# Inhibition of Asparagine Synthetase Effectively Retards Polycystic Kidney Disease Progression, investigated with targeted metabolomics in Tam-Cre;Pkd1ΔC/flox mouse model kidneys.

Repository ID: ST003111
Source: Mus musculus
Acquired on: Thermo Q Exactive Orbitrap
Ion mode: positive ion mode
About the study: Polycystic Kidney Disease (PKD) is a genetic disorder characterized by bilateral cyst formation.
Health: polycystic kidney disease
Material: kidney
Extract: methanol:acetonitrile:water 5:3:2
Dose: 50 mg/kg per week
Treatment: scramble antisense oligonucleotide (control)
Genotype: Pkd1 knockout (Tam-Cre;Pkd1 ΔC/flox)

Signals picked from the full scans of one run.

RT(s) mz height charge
167 99.092 3.2e5 -
167 138.103 2.5e5 -
167 421.352 1.6e5 1
167 125.107 1.5e5 -
167 152.118 1.3e5 -
167 117.066 1.1e5 -
167 459.308 9.2e4 -
167 554.463 6.5e4 -
167 596.510 6.5e4 -
167 118.050 6.2e4 -
167 110.071 1.4e6 -
167 377.326 6.3e5 1
167 74.060 4.8e5 -
167 422.384 3.6e5 1
167 129.066 2.5e5 -
167 466.410 2.5e5 1
167 115.087 1.6e5 -
167 103.087 1.4e5 -
167 101.108 1.3e5 -
167 503.335 1.1e5 1
167 137.082 9.8e4 -
167 396.359 9.4e4 -
167 465.379 8.5e4 -
167 135.067 7.4e4 -
167 142.134 6.5e4 -
167 533.393 6.4e4 -
167 239.149 6.4e4 -
167 100.063 3.5e5 -
167 195.123 1.3e5 -
167 178.109 1.0e5 -
167 464.395 8.6e4 -
167 178.085 5.2e4 -
167 98.512 1.0e6 -
167 448.363 1.4e5 -
167 420.368 1.2e5 -
167 446.348 9.9e4 -
167 415.282 8.9e4 -
168 425.287 1.1e6 1
168 420.332 8.1e5 1
168 395.356 5.7e5 -
168 378.358 1.8e5 -
168 376.342 1.3e5 -
168 403.305 8.6e4 -
168 171.138 8.5e4 -
168 441.261 6.8e4 -
168 356.285 2.2e5 -
168 311.256 8.5e4 -
168 111.522 7.8e4 -
169 552.483 6.2e4 -
169 350.326 8.8e5 1
169 333.300 2.3e5 -
169 841.591 6.8e4 -
169 707.542 5.2e4 -
169 774.543 8.6e5 1
169 98.071 3.6e5 -
169 125.090 3.2e5 -
169 86.080 3.0e5 -
169 135.079 1.7e5 -
169 84.056 9.1e4 -
169 141.066 8.3e4 -
169 342.246 7.1e4 -
169 114.066 6.1e4 -
170 768.554 1.2e6 1
170 355.282 1.1e6 -
170 738.507 4.2e5 1
170 554.176 3.0e5 1
170 371.101 1.2e5 -
170 559.131 8.8e4 -
170 85.395 5.1e4 -
170 733.558 1.3e5 -
170 411.740 7.3e4 2
170 401.283 6.4e4 -
170 339.345 5.3e4 -
170 450.379 3.2e5 1
170 111.522 6.9e4 -
170 98.512 9.8e5 -
171 144.982 7.1e5 1
171 99.055 1.2e6 -
171 805.054 5.2e4 -
171 140.082 1.2e6 -
171 521.384 6.5e4 2
171 122.071 3.4e5 -
172 286.229 7.5e5 1
172 358.238 8.9e4 -
172 303.232 7.8e4 -
172 269.226 1.1e6 1
172 255.211 1.4e5 -
172 319.227 1.0e5 -
172 111.522 6.3e4 -
172 499.371 5.6e4 -
173 469.386 5.3e4 -
173 100.063 3.2e5 -
173 149.095 7.9e4 -
173 477.358 7.1e4 -
173 141.066 5.9e4 -
173 479.836 5.3e4 -
173 140.082 1.7e6 1
173 123.079 1.0e6 -
173 97.076 9.3e5 1
173 111.092 7.2e5 -
173 95.061 5.6e5 -
173 122.071 5.0e5 1
173 112.087 4.9e5 1
173 136.087 3.1e5 -
173 96.068 3.0e5 -
173 107.061 2.6e5 -
173 70.065 2.1e5 -
173 115.050 2.0e5 -
173 100.040 1.8e5 -
173 135.079 1.8e5 -
173 121.064 1.6e5 -
173 101.108 1.3e5 -
173 125.107 1.2e5 -
173 108.056 8.7e4 -
173 68.049 7.6e4 -
173 112.063 7.0e4 -
173 147.067 5.2e4 -
173 153.113 4.3e5 -
174 455.345 5.7e4 -
174 368.262 9.3e4 -
174 462.298 7.8e4 -
174 628.500 1.1e5 1
174 232.182 5.6e4 -
175 454.293 7.5e4 -
176 584.473 2.3e5 1
176 100.063 2.4e5 -
176 589.429 7.9e4 -
176 111.092 5.5e5 -
176 110.071 1.2e6 -
176 256.263 2.2e5 -
177 540.447 4.9e5 1
177 545.402 1.5e5 1
177 111.522 7.2e4 -
177 88.509 5.2e4 -
177 98.512 8.7e5 -
177 89.507 6.6e5 -
177 496.421 8.5e5 1
177 501.376 3.7e5 1
177 117.066 1.2e5 -
177 118.050 6.5e4 -
178 163.098 9.4e5 1
178 101.035 5.9e5 -
178 76.039 1.6e5 -
178 716.552 1.4e5 1
178 135.079 1.3e5 -
178 480.426 5.9e4 1
178 110.071 1.2e6 -
178 452.395 1.0e6 1
178 457.350 9.7e5 1
178 151.098 2.9e5 -
178 312.362 5.9e4 -
178 282.279 1.7e5 1
178 104.107 1.7e5 -
178 672.526 1.7e5 1
178 391.342 1.6e5 1
178 436.400 1.1e5 -
178 408.368 9.1e5 1
178 413.324 6.4e5 1
178 677.481 5.5e4 -
179 111.092 7.5e5 -
179 369.297 4.8e5 1
179 364.342 4.2e5 1
179 628.500 2.8e5 1
179 633.455 9.2e4 -
179 392.373 7.8e4 -
179 390.358 6.4e4 -
180 330.246 1.1e6 1
180 584.473 3.8e5 1
181 589.429 1.2e5 1
181 456.405 8.1e4 -
181 540.447 4.4e5 1
181 111.522 5.9e4 -
181 545.402 1.5e5 1
182 110.071 1.1e6 -
182 496.421 4.5e5 1
182 501.376 2.4e5 1
182 101.071 8.2e5 -
182 111.092 6.5e5 -
183 110.522 1.5e5 -
183 612.427 5.5e4 3
183 458.353 1.1e5 -
183 614.078 6.4e4 -
183 597.751 6.0e4 -
183 354.337 5.2e4 -
183 226.180 1.1e5 -
184 356.262 5.0e5 1
184 413.324 3.4e5 -
184 599.403 5.6e4 3
184 583.076 5.2e4 3
184 110.522 1.6e5 -
184 391.342 1.0e5 -
184 480.308 6.0e4 -
184 96.068 2.7e5 -
184 584.728 8.0e4 -
185 80.053 6.4e4 -
185 570.052 6.2e4 -
185 369.297 3.5e5 1
185 364.342 2.6e5 1
185 347.316 1.3e5 -
185 568.400 6.8e4 3
185 855.572 5.5e4 -
186 111.522 5.8e4 -
186 814.573 6.9e5 1
186 829.555 4.9e5 -
186 781.556 4.0e5 -
186 840.589 1.7e5 1
186 856.584 1.3e5 -
186 725.557 1.3e5 -
186 590.322 8.5e4 -
186 754.536 7.6e4 -
186 554.059 7.0e4 -
186 228.196 1.1e5 -
186 244.191 8.0e4 -
186 802.537 5.4e4 -
187 100.063 2.7e5 -
187 429.373 8.2e4 -
187 539.049 7.2e4 3
187 540.701 7.1e4 3
187 123.079 9.5e5 -
187 154.098 1.2e5 -
187 127.087 8.8e4 -
187 568.340 3.1e5 1
187 526.026 7.7e4 3
187 577.072 5.6e4 3
187 98.080 5.2e4 -
188 420.293 6.9e4 -
188 101.071 8.1e5 -
188 97.076 1.0e6 -
188 112.087 5.0e5 -
188 151.098 3.5e5 -
188 129.066 2.8e5 -
188 522.436 1.5e5 1
188 755.531 5.7e4 2
188 547.721 5.3e4 -
188 564.049 5.3e4 3
189 733.518 7.8e4 2
190 97.076 9.1e5 -
190 711.505 9.9e4 2
190 816.591 6.9e4 -
190 713.983 6.7e4 2
190 110.071 1.2e6 -
190 197.103 1.1e5 -
190 108.056 9.5e4 -
190 170.092 8.3e4 -
190 128.118 1.0e6 -
190 131.082 2.5e5 -
190 102.055 8.1e4 -
191 125.090 3.2e5 -
191 123.079 9.6e5 -
191 689.492 9.7e4 2
191 466.410 5.6e4 -
191 746.528 5.5e4 2
192 667.479 9.8e4 2
192 471.366 9.1e4 1
192 669.957 6.8e4 2
192 108.068 1.8e5 -
192 72.044 1.7e5 -
192 121.064 1.5e5 -
192 149.095 1.1e5 -
192 84.045 8.0e4 -
192 163.098 1.0e6 -
192 153.113 5.1e5 -
192 125.071 2.4e5 -
192 84.064 2.0e5 -
192 96.056 1.9e5 -
192 68.049 8.7e4 -
192 139.074 6.5e4 -
192 181.108 6.3e4 -
193 110.071 1.0e6 -
193 111.092 7.8e5 -
193 101.071 7.4e5 1
193 70.065 3.1e5 -
193 645.466 1.0e5 2
193 647.944 5.7e4 -
193 725.015 5.3e4 -
193 714.507 5.9e4 1
193 642.515 6.5e4 -
194 110.522 1.3e5 -
194 702.500 5.9e4 2
194 623.453 9.1e4 2
194 625.930 6.7e4 2
194 682.965 5.8e4 -
194 97.076 9.1e5 -
194 160.074 2.1e5 -
194 598.489 7.4e4 1
194 680.487 5.5e4 2
195 79.029 1.2e5 -
195 601.440 9.6e4 2
195 603.917 6.1e4 2
196 110.522 1.3e5 -
196 554.463 7.4e4 -
196 628.195 1.4e5 1
196 633.150 5.6e4 1
196 123.079 8.7e5 -
196 111.092 6.2e5 -
196 147.067 6.3e4 -
196 658.474 6.7e4 2
196 515.392 6.6e4 -
196 581.904 6.5e4 2
197 579.426 7.9e4 2
197 510.437 7.7e4 -
197 344.262 9.9e5 1
197 557.413 8.6e4 2
198 74.096 1.1e6 1
198 466.410 7.0e4 -
198 471.366 6.3e4 -
199 110.020 1.1e6 -
199 111.092 5.5e5 -
199 153.113 3.9e5 -
199 427.339 2.2e5 1
199 535.400 1.1e5 2
199 613.181 9.2e4 1
199 537.878 7.6e4 -
199 405.357 5.7e4 -
199 422.384 1.3e5 1
200 513.387 6.2e4 2
200 110.522 9.6e4 -
200 140.082 1.6e6 1
200 97.076 1.1e6 -
200 111.092 8.4e5 -
200 114.074 2.7e5 -
200 100.040 1.8e5 -
200 121.064 1.7e5 -
200 135.079 1.5e5 -
200 100.063 2.6e5 -
200 96.056 2.4e5 -
201 370.277 5.5e4 -
201 610.184 6.6e5 1
201 793.559 1.7e5 -
201 684.203 1.0e5 1
201 110.522 8.2e4 -
201 491.374 6.7e4 2
201 795.069 6.4e4 -
201 493.852 6.4e4 -
201 762.593 6.3e4 -
202 110.071 1.1e6 -
202 138.066 1.7e5 -
202 455.296 7.0e4 -
202 383.367 6.7e4 -
202 146.980 3.4e5 -
203 454.293 2.6e5 -
203 110.522 1.2e5 -
203 104.107 8.7e4 -
203 529.407 5.4e4 -
205 111.092 8.8e5 -
205 153.113 5.7e5 -
205 87.092 1.6e6 -
205 140.082 1.5e6 -
205 128.118 1.2e6 1
205 125.107 1.9e5 -
205 154.134 1.4e5 -
205 114.103 1.3e5 -
205 142.134 1.1e5 -
205 166.134 8.7e4 -
205 84.044 8.2e4 -
205 196.156 8.1e4 -
205 139.098 7.0e4 -
205 139.123 6.8e4 -
205 169.108 5.7e4 -
205 97.076 1.1e6 -
205 123.079 1.1e6 -
205 539.162 4.4e5 -
205 140.118 2.1e5 -
205 101.108 1.9e5 -
205 72.044 1.5e5 -
205 68.049 1.2e5 -
205 162.090 9.3e4 -
205 565.197 5.3e4 1
206 519.139 1.8e5 1
206 558.095 5.9e4 -
207 110.020 1.2e6 -
207 541.121 3.0e5 -
207 564.197 1.1e5 -
207 543.117 9.0e4 -
207 540.159 1.4e5 -
207 81.046 1.3e5 -
208 557.095 1.7e5 -
208 542.121 1.3e5 -
208 284.295 8.7e4 -
208 139.074 5.8e4 -
209 793.529 6.1e4 -
209 113.070 7.6e4 -
209 72.081 2.0e5 -
209 127.106 6.8e4 -
210 110.071 1.0e6 -
210 101.071 7.4e5 -
210 123.079 1.0e6 -
210 176.106 3.2e5 -
210 202.109 2.8e5 -
210 179.129 1.4e5 -
210 310.310 9.0e4 -
210 97.076 1.1e6 -
210 126.103 9.4e5 -
210 112.087 5.9e5 -
210 70.065 3.4e5 -
210 155.129 2.8e5 -
210 169.145 1.9e5 -
210 152.118 1.7e5 -
210 192.124 1.6e5 -
210 150.103 1.4e5 -
